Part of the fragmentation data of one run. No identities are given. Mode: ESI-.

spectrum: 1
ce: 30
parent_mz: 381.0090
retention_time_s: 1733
mz: [53.659, 60.983, 61.988, 68.800, 155.713, 217.003]
h: [134, 138, 223, 130, 126, 1000]

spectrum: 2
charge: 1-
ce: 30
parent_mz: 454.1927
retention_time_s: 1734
mz: [61.988, 172.875, 236.609]
h: [1000, 277, 215]

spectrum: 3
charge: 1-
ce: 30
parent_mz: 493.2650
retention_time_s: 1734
mz: [61.988, 108.790, 146.315, 313.167, 378.549, 489.657]
h: [1000, 478, 486, 586, 559, 525]

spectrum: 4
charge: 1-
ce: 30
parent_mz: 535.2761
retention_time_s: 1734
mz: [59.014, 61.988, 65.609, 175.784, 269.632]
h: [1000, 912, 873, 866, 827]

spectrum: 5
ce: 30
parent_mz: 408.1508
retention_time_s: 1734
mz: [61.988, 81.410, 121.132, 128.651, 148.203, 186.315, 263.349, 265.275]
h: [1000, 207, 229, 196, 195, 186, 220, 212]

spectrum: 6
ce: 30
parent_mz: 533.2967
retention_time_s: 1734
mz: [61.988, 75.876, 100.934, 158.977]
h: [639, 436, 1000, 478]

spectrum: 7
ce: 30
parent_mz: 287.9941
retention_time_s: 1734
mz: [57.205, 59.014, 63.303, 66.611, 258.773]
h: [101, 1000, 106, 113, 106]

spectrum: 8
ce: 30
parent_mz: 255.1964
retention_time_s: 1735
mz: [255.122, 255.197, 255.232, 255.261]
h: [16, 112, 1000, 15]

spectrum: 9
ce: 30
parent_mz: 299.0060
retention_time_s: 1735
mz: [59.014, 81.118, 174.993, 217.003, 240.748]
h: [233, 72, 161, 1000, 86]

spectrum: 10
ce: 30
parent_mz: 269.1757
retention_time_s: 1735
mz: [120.056, 269.178]
h: [511, 1000]

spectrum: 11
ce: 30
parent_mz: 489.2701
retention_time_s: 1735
mz: [59.014, 63.894, 211.227, 489.274]
h: [1000, 812, 800, 751]

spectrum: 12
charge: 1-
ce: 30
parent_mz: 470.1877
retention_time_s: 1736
mz: [61.166, 61.988, 63.826, 66.608, 66.681, 71.357, 76.694, 133.749, 160.136, 204.729, 280.517, 415.338]
h: [300, 1000, 320, 262, 294, 264, 260, 289, 306, 283, 301, 279]

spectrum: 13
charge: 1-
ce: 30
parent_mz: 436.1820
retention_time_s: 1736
mz: [61.988, 101.177, 266.929]
h: [1000, 244, 272]

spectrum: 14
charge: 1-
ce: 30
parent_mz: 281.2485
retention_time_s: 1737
mz: [281.141, 281.183, 281.249, 281.312, 281.330]
h: [6, 9, 1000, 6, 7]

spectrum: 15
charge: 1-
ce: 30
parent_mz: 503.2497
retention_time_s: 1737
mz: [59.014, 268.947, 297.259, 370.315, 444.704, 474.448]
h: [1000, 521, 664, 511, 541, 565]

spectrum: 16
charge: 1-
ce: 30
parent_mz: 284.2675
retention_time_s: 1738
mz: [53.052, 58.902, 59.014, 69.077, 284.267]
h: [128, 117, 106, 101, 1000]

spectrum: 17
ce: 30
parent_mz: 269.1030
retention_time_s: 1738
mz: [60.951, 94.030, 100.052]
h: [1000, 817, 783]

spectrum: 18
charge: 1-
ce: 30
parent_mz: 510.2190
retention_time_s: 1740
mz: [56.889, 61.988, 98.070, 368.703]
h: [179, 1000, 193, 180]

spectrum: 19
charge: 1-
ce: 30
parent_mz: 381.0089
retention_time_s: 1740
mz: [61.988, 94.013, 182.119, 191.864, 217.004]
h: [332, 193, 171, 160, 1000]

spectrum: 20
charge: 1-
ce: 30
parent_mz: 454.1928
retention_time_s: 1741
mz: [52.388, 61.988, 66.259, 68.491, 124.195, 142.263, 220.474]
h: [287, 1000, 250, 217, 234, 244, 212]

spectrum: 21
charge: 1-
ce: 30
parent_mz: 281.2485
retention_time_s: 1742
mz: [281.141, 281.183, 281.249, 281.330]
h: [7, 8, 1000, 7]

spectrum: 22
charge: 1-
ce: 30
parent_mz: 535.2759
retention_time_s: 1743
mz: [61.988, 138.155, 319.145, 522.132]
h: [1000, 634, 594, 630]

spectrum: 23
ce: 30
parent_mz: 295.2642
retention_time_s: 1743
mz: [54.348, 61.420, 61.784, 78.752, 78.941, 81.139, 89.231, 144.335, 163.436, 295.263]
h: [102, 101, 109, 93, 109, 117, 99, 103, 95, 1000]

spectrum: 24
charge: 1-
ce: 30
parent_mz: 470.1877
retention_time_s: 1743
mz: [59.014, 61.988, 63.949, 238.983, 444.897]
h: [277, 1000, 293, 285, 275]

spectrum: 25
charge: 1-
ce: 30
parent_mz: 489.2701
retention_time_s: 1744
mz: [59.014, 61.988, 100.934, 177.061, 242.140]
h: [772, 1000, 542, 574, 526]

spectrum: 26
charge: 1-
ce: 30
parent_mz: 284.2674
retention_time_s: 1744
mz: [50.054, 54.269, 62.442, 69.953, 284.268]
h: [123, 87, 96, 99, 1000]

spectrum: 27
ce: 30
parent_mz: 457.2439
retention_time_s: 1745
mz: [59.014, 61.989, 217.002, 286.210, 300.054]
h: [1000, 400, 290, 280, 291]

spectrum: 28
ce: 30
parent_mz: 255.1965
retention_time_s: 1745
mz: [58.009, 255.197]
h: [95, 1000]

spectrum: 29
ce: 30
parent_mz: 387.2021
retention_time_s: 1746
mz: [59.014, 77.714, 81.526, 141.017, 387.206]
h: [1000, 336, 303, 771, 690]

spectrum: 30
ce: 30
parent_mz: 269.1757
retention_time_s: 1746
mz: [153.055, 269.179]
h: [630, 1000]

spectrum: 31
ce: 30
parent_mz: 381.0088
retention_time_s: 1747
mz: [61.988, 80.897, 217.003, 308.694]
h: [335, 152, 1000, 146]

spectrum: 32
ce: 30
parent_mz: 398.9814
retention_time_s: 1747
mz: [59.014, 128.167, 149.933, 156.920, 169.066, 234.977]
h: [1000, 339, 312, 371, 316, 531]

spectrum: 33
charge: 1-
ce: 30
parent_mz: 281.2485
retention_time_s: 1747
mz: [281.183, 281.249, 281.312, 281.330]
h: [8, 1000, 5, 7]

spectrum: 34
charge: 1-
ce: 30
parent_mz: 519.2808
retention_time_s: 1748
mz: [59.014, 143.070, 158.976, 192.873, 200.246, 450.212, 515.458]
h: [1000, 434, 547, 470, 388, 399, 476]

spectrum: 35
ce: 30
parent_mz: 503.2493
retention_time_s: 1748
mz: [59.014, 61.989, 97.066, 100.933, 112.985, 308.299]
h: [924, 863, 873, 851, 1000, 763]

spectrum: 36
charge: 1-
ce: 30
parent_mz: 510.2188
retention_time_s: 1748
mz: [61.988, 123.591, 156.500]
h: [1000, 289, 278]

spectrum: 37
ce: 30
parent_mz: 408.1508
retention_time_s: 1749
mz: [61.988, 99.111, 126.944, 303.190]
h: [1000, 257, 244, 266]

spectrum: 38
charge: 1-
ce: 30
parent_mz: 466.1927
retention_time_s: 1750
mz: [53.222, 61.988, 67.374, 75.946, 119.454, 143.676, 150.675, 177.659, 182.926]
h: [327, 1000, 345, 373, 327, 329, 365, 342, 404]

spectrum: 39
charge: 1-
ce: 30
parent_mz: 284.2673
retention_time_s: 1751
mz: [59.014, 69.040, 121.030, 202.836, 202.988, 227.020, 284.268]
h: [125, 82, 92, 81, 118, 86, 1000]

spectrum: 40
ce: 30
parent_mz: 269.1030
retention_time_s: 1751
mz: [245.122]
h: [1000]

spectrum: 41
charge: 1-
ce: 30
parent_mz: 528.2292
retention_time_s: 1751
mz: [61.988, 64.500, 81.122, 100.457, 103.888, 129.526]
h: [1000, 233, 259, 303, 266, 262]

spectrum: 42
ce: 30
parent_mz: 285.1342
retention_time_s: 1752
mz: [59.014]
h: [1000]

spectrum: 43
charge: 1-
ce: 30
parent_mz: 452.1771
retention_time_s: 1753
mz: [61.988, 62.654, 81.659, 85.906, 88.853, 92.565, 106.564]
h: [1000, 278, 210, 210, 228, 224, 222]

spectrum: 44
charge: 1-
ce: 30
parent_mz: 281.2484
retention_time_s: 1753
mz: [281.141, 281.183, 281.249, 281.330]
h: [6, 9, 1000, 7]

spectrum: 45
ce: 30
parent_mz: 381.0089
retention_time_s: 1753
mz: [60.431, 61.988, 68.686, 120.114, 217.003]
h: [150, 304, 155, 193, 1000]

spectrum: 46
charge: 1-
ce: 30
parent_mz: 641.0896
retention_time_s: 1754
mz: [94.997, 100.933, 142.014, 158.977]
h: [646, 1000, 427, 423]

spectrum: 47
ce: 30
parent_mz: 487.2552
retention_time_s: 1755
mz: [57.053, 59.014, 93.058, 244.073, 248.285, 345.778]
h: [488, 1000, 523, 632, 526, 549]

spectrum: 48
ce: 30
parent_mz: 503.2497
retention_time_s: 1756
mz: [59.014, 61.988, 66.005, 127.024, 373.926]
h: [1000, 652, 528, 542, 522]

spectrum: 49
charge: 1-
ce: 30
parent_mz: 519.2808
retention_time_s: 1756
mz: [59.014, 61.989, 87.009, 100.934, 148.993, 439.524]
h: [684, 1000, 529, 634, 518, 456]

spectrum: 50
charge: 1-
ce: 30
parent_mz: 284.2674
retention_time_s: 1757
mz: [50.173, 53.239, 53.617, 53.809, 60.545, 87.009, 88.292, 207.367, 210.697, 284.266]
h: [83, 85, 72, 82, 75, 108, 100, 82, 77, 1000]

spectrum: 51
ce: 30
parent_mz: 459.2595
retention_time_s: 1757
mz: [59.014, 99.910, 112.844, 416.849, 452.157]
h: [1000, 361, 440, 412, 411]

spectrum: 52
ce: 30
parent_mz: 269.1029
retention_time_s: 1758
mz: [134.968]
h: [1000]

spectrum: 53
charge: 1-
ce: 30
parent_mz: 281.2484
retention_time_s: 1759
mz: [91.964, 281.248]
h: [12, 1000]

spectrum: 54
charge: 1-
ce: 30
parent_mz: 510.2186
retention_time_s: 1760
mz: [61.988, 71.417, 136.559, 190.153, 199.428, 309.875]
h: [1000, 229, 208, 219, 217, 236]

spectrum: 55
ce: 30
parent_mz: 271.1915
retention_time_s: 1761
mz: [73.972, 87.009, 222.941, 229.931, 271.194]
h: [403, 567, 474, 530, 1000]

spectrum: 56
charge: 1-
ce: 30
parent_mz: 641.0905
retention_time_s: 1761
mz: [84.012, 94.997, 100.934, 118.065, 158.975, 183.947]
h: [549, 1000, 675, 488, 595, 498]

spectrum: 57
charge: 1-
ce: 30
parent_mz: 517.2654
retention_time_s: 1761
mz: [60.036, 61.988, 68.913, 87.009, 99.044, 133.012, 173.949, 446.230, 453.293, 456.805]
h: [718, 1000, 692, 855, 813, 660, 640, 739, 772, 695]

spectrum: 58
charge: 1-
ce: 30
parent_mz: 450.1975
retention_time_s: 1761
mz: [61.988, 71.109, 218.450, 223.739, 277.631, 301.019, 438.310]
h: [1000, 191, 235, 205, 223, 204, 189]

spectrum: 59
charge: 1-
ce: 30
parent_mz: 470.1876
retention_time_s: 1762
mz: [61.988, 62.785, 67.859, 101.490, 103.790, 181.082, 264.957]
h: [1000, 200, 204, 189, 192, 221, 264]

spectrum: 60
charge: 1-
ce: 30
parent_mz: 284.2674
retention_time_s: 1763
mz: [59.014, 81.052, 87.009, 95.919, 113.990, 284.268]
h: [128, 92, 114, 102, 86, 1000]

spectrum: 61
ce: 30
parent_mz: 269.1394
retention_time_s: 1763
mz: [268.235, 269.177, 269.213, 269.249]
h: [155, 250, 912, 1000]

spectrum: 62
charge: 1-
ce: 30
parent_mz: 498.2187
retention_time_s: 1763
mz: [61.988, 65.795, 100.629, 104.541, 119.678, 321.798, 357.741]
h: [1000, 261, 216, 237, 241, 224, 217]

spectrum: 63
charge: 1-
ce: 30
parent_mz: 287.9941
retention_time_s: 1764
mz: [59.014, 87.009, 227.975]
h: [1000, 125, 200]

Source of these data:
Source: Caenorhabditis elegans
Mass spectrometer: Thermo Orbitrap ID-X Tribrid
This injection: genotype: osm-8(dr170) ptr-23(dr180) double mutant; medium: NGM plates with OP50, 51 mM NaCl; material: whole worms (day 1 adults); method: negative mode lipidomics, C18; time: day 1 adult; sample source: C.Elegans tissue
Title: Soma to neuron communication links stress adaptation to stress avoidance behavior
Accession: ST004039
